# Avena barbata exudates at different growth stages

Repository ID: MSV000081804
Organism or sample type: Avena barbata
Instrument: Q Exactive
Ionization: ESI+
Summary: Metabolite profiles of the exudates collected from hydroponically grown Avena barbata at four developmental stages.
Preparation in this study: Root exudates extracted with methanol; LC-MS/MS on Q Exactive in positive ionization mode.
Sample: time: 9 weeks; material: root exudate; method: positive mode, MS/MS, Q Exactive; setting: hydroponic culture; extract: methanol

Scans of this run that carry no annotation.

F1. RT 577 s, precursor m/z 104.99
"mass/charge","Rel. Int."
"58.0663","54"
"60.0819","100"
"70.0663","63"
"86.0610","4"
"88.0767","84"

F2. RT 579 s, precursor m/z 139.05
"mass/charge","Rel. Int."
"56.9659","7"
"95.0613","5"
"98.9762","87"
"116.9866","100"
"121.0403","24"
"134.9971","72"
"139.0508","51"

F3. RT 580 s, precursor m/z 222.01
"mass/charge","Rel. Int."
"98.9762","71"
"116.9867","71"
"134.9971","49"
"140.0025","56"
"149.0240","10"
"153.0078","6"
"158.0132","100"
"176.0239","9"
"177.0551","5"
"180.9792","23"
"181.0296","4"
"198.9895","20"

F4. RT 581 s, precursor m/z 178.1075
"mass/charge","Rel. Int."
"88.0225","11"
"88.0764","4"
"114.0920","7"
"118.0871","6"
"132.1025","71"
"149.0241","11"
"160.0972","3"
"178.1081","100"

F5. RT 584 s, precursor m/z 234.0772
"mass/charge","Rel. Int."
"88.0224","4"
"112.0742","16"
"144.9936","73"
"217.1079","18"
"234.0780","100"

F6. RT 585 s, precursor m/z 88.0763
"mass/charge","Rel. Int."
"70.0662","24"
"72.0455","7"
"72.0818","41"
"88.0767","100"

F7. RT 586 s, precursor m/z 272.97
"mass/charge","Rel. Int."
"56.0377","2"
"78.0813","2"
"208.9318","3"
"214.0925","3"
"272.9706","100"

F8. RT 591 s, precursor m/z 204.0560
"mass/charge","Rel. Int."
"57.0710","6"
"119.9794","11"
"149.0240","48"
"163.9690","58"
"168.1032","3"
"181.9797","36"
"204.0568","100"

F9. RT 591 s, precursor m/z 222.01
"mass/charge","Rel. Int."
"98.9762","73"
"116.9867","71"
"134.9972","56"
"140.0024","54"
"149.0246","10"
"153.0074","8"
"158.0132","100"
"176.0237","8"
"180.9792","26"
"198.9900","21"

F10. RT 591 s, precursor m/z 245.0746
"mass/charge","Rel. Int."
"147.0767","6"
"185.0429","5"
"203.0534","100"
"204.0569","16"
"245.0755","86"

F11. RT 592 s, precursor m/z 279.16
"mass/charge","Rel. Int."
"57.0711","13"
"98.9762","4"
"104.9933","5"
"149.0240","100"
"150.0273","6"
"158.9972","34"
"177.0079","28"
"219.0186","17"
"237.0286","4"

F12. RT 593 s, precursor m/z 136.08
"mass/charge","Rel. Int."
"91.0551","77"
"92.0586","3"
"119.0498","59"
"136.0762","100"

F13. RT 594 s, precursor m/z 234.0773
"mass/charge","Rel. Int."
"112.0741","18"
"144.9936","73"
"234.0779","100"

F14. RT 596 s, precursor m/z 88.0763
"mass/charge","Rel. Int."
"70.0662","26"
"72.0455","7"
"72.0818","45"
"88.0767","100"

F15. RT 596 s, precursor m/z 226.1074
"mass/charge","Rel. Int."
"60.0455","100"
"90.0558","11"
"107.0500","4"
"226.1085","36"

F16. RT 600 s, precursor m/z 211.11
"mass/charge","Rel. Int."
"90.0924","9"
"149.0602","5"
"150.0894","5"
"152.0477","18"
"154.0445","5"
"166.0845","100"
"167.0875","5"
"169.0590","5"
"194.0428","19"

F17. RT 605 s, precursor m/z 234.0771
"mass/charge","Rel. Int."
"112.0740","19"
"144.9935","72"
"217.1075","6"
"234.0779","100"

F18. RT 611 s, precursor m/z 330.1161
"mass/charge","Rel. Int."
"59.0615","16"
"98.9850","51"
"150.0529","3"
"152.0688","9"
"174.9928","14"
"176.9897","13"
"201.0380","5"
"252.9979","6"
"272.9710","3"
"330.1170","100"

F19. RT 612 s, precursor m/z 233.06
"mass/charge","Rel. Int."
"72.0818","8"
"112.0740","8"
"133.0614","10"
"144.9935","31"
"215.1034","2"
"217.1078","3"
"233.0638","100"

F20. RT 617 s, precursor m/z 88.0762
"mass/charge","Rel. Int."
"70.0662","25"
"72.0454","7"
"72.0818","18"
"88.0766","100"

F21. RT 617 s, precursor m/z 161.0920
"mass/charge","Rel. Int."
"84.0453","41"
"98.0611","10"
"115.0873","40"
"130.0504","28"
"144.0661","100"
"145.0697","6"
"161.0928","24"

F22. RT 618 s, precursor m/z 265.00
"mass/charge","Rel. Int."
"223.9776","42"
"241.9882","100"
"256.0040","32"

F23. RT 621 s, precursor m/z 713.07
"mass/charge","Rel. Int."
"177.0442","59"
"179.0412","64"
"181.0382","12"
"232.0452","6"
"283.0510","40"
"285.0479","100"
"287.0450","56"
"289.0416","6"
"336.0543","20"
"338.0513","59"
"339.0489","4"
"340.0484","54"
"342.0454","10"
"391.0556","7"
"393.0548","7"
"444.0554","5"
"446.0546","5"

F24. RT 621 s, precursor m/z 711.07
"mass/charge","Rel. Int."
"177.0441","57"
"179.0412","39"
"230.0483","6"
"232.0445","7"
"283.0506","70"
"285.0477","100"
"287.0446","21"
"336.0539","45"
"338.0511","97"
"340.0482","33"
"391.0541","13"
"393.0506","6"
"444.0562","8"

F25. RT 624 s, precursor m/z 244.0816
"mass/charge","Rel. Int."
"84.0453","7"
"97.0293","36"
"130.0505","100"
"142.0503","7"
"180.0661","20"
"203.0532","7"
"208.0610","4"
"226.0716","78"
"226.1189","6"
"226.1800","4"
"227.0740","4"
"227.1035","4"
"244.0822","22"

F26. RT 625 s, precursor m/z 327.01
"mass/charge","Rel. Int."
"98.9851","100"
"174.9930","51"
"251.0013","22"

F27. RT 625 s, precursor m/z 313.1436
"mass/charge","Rel. Int."
"89.0608","11"
"91.0552","100"
"92.0586","5"
"135.0661","9"
"149.0241","53"
"278.9471","5"

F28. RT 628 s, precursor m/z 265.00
"mass/charge","Rel. Int."
"223.9777","41"
"241.9883","100"
"256.0041","30"

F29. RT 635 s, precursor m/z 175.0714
"mass/charge","Rel. Int."
"70.0662","41"
"84.0454","46"
"88.0402","7"
"112.0401","9"
"112.0765","100"
"116.0713","13"
"129.1034","12"
"130.0505","35"
"133.0612","7"
"158.0455","24"

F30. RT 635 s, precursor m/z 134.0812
"mass/charge","Rel. Int."
"56.0506","4"
"58.0663","19"
"70.0662","10"
"74.0248","4"
"74.0611","65"
"74.9319","5"
"88.0766","100"
"116.0713","11"
"134.0819","33"

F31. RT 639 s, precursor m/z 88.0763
"mass/charge","Rel. Int."
"70.0662","22"
"72.0455","7"
"72.0818","19"
"88.0767","100"

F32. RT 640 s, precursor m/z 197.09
"mass/charge","Rel. Int."
"131.9620","36"
"149.9726","51"
"150.9758","4"
"152.0689","35"
"154.9780","100"
"155.9814","14"
"172.9887","75"
"173.9923","12"
"180.0278","5"
"180.0641","4"
"197.0906","57"

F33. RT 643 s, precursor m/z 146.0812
"mass/charge","Rel. Int."
"55.0554","5"
"82.0662","54"
"86.0609","8"
"100.0766","33"
"123.9650","9"
"128.0713","32"
"129.0663","5"
"130.0871","4"
"146.0819","100"

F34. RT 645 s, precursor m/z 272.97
"mass/charge","Rel. Int."
"108.9217","2"
"116.0712","2"
"272.9709","100"

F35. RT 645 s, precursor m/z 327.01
"mass/charge","Rel. Int."
"98.9851","100"
"174.9929","55"
"251.0011","23"

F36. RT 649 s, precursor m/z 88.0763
"mass/charge","Rel. Int."
"70.0662","23"
"72.0455","7"
"72.0819","26"
"88.0767","100"

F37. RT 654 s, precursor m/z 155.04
"mass/charge","Rel. Int."
"69.9621","5"
"95.0613","12"
"131.9620","64"
"149.9726","100"
"155.0433","7"

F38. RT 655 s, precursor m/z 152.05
"mass/charge","Rel. Int."
"52.0038","1"
"58.0663","11"
"59.0503","1"
"59.0741","13"
"89.0606","4"
"89.0912","1"
"106.1176","1"
"152.0479","100"

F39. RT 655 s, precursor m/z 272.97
"mass/charge","Rel. Int."
"81.1135","2"
"117.0770","2"
"202.1690","2"
"225.2493","2"
"272.9706","100"

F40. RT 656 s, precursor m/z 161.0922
"mass/charge","Rel. Int."
"72.0819","9"
"90.0559","100"
"115.0874","26"
"118.9676","6"
"144.0659","7"
"150.8469","6"
"161.0928","75"

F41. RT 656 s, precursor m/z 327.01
"mass/charge","Rel. Int."
"98.9851","100"
"174.9929","64"
"251.0011","23"

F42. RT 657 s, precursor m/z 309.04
"mass/charge","Rel. Int."
"59.0615","100"
"60.0567","10"

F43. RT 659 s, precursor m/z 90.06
"mass/charge","Rel. Int."
"72.0454","14"
"72.0818","100"
"73.0851","8"

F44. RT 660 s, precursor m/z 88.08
"mass/charge","Rel. Int."
"70.0662","23"
"72.0454","8"
"72.0818","36"
"88.0766","100"

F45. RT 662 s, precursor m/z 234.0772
"mass/charge","Rel. Int."
"112.0740","18"
"144.9936","68"
"174.0769","6"
"217.1077","11"
"234.0779","100"

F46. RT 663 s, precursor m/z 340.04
"mass/charge","Rel. Int."
"90.0559","100"
"212.0952","15"
"223.9786","6"
"250.9886","60"
"313.0248","5"

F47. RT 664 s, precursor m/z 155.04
"mass/charge","Rel. Int."
"69.9620","6"
"95.0612","10"
"131.9619","67"
"149.9725","100"
"155.0431","9"

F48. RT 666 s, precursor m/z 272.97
"mass/charge","Rel. Int."
"116.0713","5"
"142.9776","6"
"209.0095","6"
"212.0958","26"
"212.8597","4"
"213.0043","4"
"213.1003","5"
"214.0153","21"
"214.0918","6"
"232.0257","100"
"233.0283","5"
"250.0368","53"
"272.9700","64"

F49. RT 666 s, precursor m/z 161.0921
"mass/charge","Rel. Int."
"86.0610","100"
"90.0558","34"
"98.0611","17"
"115.0875","8"
"126.0558","5"
"144.0662","13"
"161.0927","35"

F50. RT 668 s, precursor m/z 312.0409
"mass/charge","Rel. Int."
"62.0611","100"
"91.0552","28"
"134.0199","5"
"149.0239","15"
"241.0656","5"

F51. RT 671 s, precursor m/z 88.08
"mass/charge","Rel. Int."
"70.0662","25"
"72.0454","7"
"72.0818","34"
"88.0766","100"
